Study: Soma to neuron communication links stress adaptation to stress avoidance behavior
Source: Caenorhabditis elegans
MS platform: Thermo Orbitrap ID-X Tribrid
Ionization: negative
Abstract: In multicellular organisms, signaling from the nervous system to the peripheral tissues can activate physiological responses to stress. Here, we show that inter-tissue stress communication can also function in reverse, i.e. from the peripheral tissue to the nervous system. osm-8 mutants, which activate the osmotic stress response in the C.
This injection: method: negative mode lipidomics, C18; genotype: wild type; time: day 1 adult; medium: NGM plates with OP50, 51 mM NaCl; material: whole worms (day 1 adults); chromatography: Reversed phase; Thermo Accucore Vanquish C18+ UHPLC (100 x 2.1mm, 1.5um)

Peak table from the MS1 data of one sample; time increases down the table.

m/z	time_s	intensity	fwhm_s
270.252	528	4.9e4	30
367.358	530	9.9e4	52
765.470	530	9.0e4	11
645.295	530	8.6e4	15
388.205	530	6.1e4	170
836.543	531	2.1e5	11
461.275	531	1.2e5	278
479.374	531	1.0e5	24
485.311	531	6.6e4	26
577.323	531	6.3e4	88
573.291	531	5.8e4	72
323.150	531	5.0e4	47
499.327	531	4.7e4	20
932.562	533	2.1e5	21
776.522	533	2.0e5	11
469.389	533	1.1e5	11
477.306	533	4.9e4	14
747.565	534	4.4e5	8
473.384	534	1.7e5	8
822.528	534	1.4e5	9
478.237	534	5.1e4	96
551.271	534	5.0e4	14
376.205	534	4.9e4	32
760.549	536	2.3e5	9
853.534	536	4.8e4	18
750.528	537	3.0e5	8
726.507	537	1.1e5	14
448.226	537	4.9e4	26
289.992	537	4.6e4	69
722.475	539	4.1e5	9
870.546	539	9.2e4	8
862.559	539	8.1e4	11
365.267	539	6.5e4	27
577.286	539	4.9e4	15
399.311	539	4.8e4	32
603.302	539	4.7e4	81
794.497	540	9.7e4	26
671.465	540	8.6e4	8
808.512	542	4.2e5	8
709.480	542	2.6e5	9
784.512	542	1.4e5	11
779.485	542	1.0e5	8
261.134	542	9.7e4	443
947.580	542	6.3e4	6
746.497	543	2.0e5	14
758.533	543	6.6e4	6
834.528	543	5.8e4	6
375.166	545	2.5e5	750
854.581	545	1.1e5	26
920.562	545	6.2e4	17
868.508	545	6.1e4	6
764.523	546	1.6e5	9
807.517	546	1.1e5	8
914.590	546	6.2e4	6
841.568	546	5.3e4	8
513.270	546	4.8e4	62
908.562	548	1.6e5	12
345.228	548	1.2e5	201
561.327	548	6.2e4	236
402.221	548	4.9e4	27
408.348	550	9.6e4	11
270.215	550	5.1e4	58
790.537	551	3.5e5	9
896.562	551	1.2e5	9
385.223	553	1.2e5	641
742.502	553	8.6e4	8
478.237	553	4.9e4	12
705.473	554	2.2e5	9
965.535	554	1.9e5	8
772.513	554	1.5e5	9
427.306	554	9.0e4	205
301.093	554	5.9e4	27
305.124	554	5.7e4	12
371.134	554	5.4e4	49
768.517	556	2.0e5	8
411.384	556	1.8e5	14
752.522	556	1.7e5	9
457.280	556	9.0e4	126
785.516	556	8.3e4	18
462.242	556	7.1e4	463
505.228	556	6.9e4	198
358.195	556	6.3e4	455
497.384	556	5.1e4	12
730.501	557	8.3e4	6
353.160	557	6.4e4	187
796.512	557	5.2e4	6
632.510	559	1.7e5	6
407.314	559	1.4e5	8
771.517	559	1.1e5	9
972.593	559	8.3e4	8
443.301	559	7.6e4	379
280.236	559	6.3e4	313
543.281	559	5.1e4	72
393.212	559	4.9e4	73
615.520	560	1.8e5	9
714.507	560	1.1e5	8
881.517	560	8.6e4	9
605.491	560	7.1e4	6
529.265	560	6.7e4	613
637.253	560	5.1e4	8
395.192	560	5.1e4	94
359.207	562	1.5e5	714
367.285	562	1.0e5	157
645.497	562	8.3e4	8
591.338	562	7.1e4	70
742.537	562	6.0e4	20
390.312	562	5.9e4	149
341.124	562	5.8e4	37
457.316	562	4.9e4	225
305.248	562	4.9e4	20
405.249	562	4.8e4	81
643.515	563	4.4e5	8
439.379	563	7.4e4	24
920.562	563	6.4e4	8
822.528	563	5.8e4	12
780.517	563	5.2e4	15
520.284	563	5.0e4	68
396.348	565	1.4e5	8
555.384	565	1.4e5	6
499.254	565	5.7e4	292
409.332	565	5.6e4	138
693.473	566	4.6e5	11
742.502	566	6.7e4	6
455.374	566	5.8e4	56
254.220	566	5.0e4	106
301.093	566	4.7e4	62
721.480	568	1.7e5	8
834.528	568	1.4e5	6
485.457	569	3.4e5	8
697.480	569	2.8e5	8
752.522	569	1.7e5	9
850.559	571	3.3e5	11
659.465	571	1.5e5	9
810.528	572	1.9e5	9
864.630	572	1.8e5	11
774.506	572	1.4e5	12
762.564	572	7.5e4	14
699.479	572	7.3e4	12
864.646	572	7.0e4	11
442.390	574	2.6e5	8
791.486	574	1.8e5	9
566.478	574	1.7e5	8
740.523	574	1.5e5	12
469.244	574	4.7e4	142
366.337	575	3.8e5	9
946.577	575	2.2e5	24
784.512	575	8.5e4	11
758.533	575	7.0e4	8
425.290	575	6.8e4	327
427.342	575	5.7e4	52
376.169	575	5.6e4	100
409.295	575	4.7e4	33
772.512	577	3.1e5	9
734.497	577	9.0e4	8
559.275	577	5.5e4	14
629.536	578	1.8e5	9
284.122	578	5.3e4	37
792.517	580	3.0e5	8
761.580	580	2.6e5	9
843.584	580	1.5e5	18
685.480	580	1.2e5	11
643.515	581	2.6e5	8
764.544	583	4.4e5	11
739.539	583	2.7e5	8
760.512	583	1.6e5	11
788.543	583	6.4e4	8
884.562	584	9.4e4	9
816.554	584	8.7e4	8
935.581	584	5.6e4	9
806.534	586	5.6e4	9
735.496	588	2.1e5	9
752.523	589	3.9e5	11
878.590	589	2.1e5	12
922.577	589	1.5e5	12
399.238	589	1.1e5	680
373.259	589	4.7e4	47
764.523	591	3.2e5	9
700.323	591	1.2e5	15
755.485	591	1.1e5	12
794.496	591	6.1e4	21
876.574	591	5.8e4	24
365.267	591	5.7e4	17
577.286	591	4.7e4	56
772.512	592	2.0e5	9
742.537	592	7.2e4	11
797.533	594	5.6e4	6
323.150	594	5.3e4	32
643.515	595	2.8e5	8
972.593	595	1.6e5	14
739.478	595	1.2e5	8
872.540	595	1.1e5	8
420.231	597	5.4e4	134
897.547	598	9.9e4	8
686.475	600	3.1e5	9
788.522	600	2.4e5	8
723.496	600	1.6e5	14
341.196	600	1.3e5	246
796.548	600	6.1e4	12
750.507	601	1.8e5	11
810.528	601	1.2e5	8
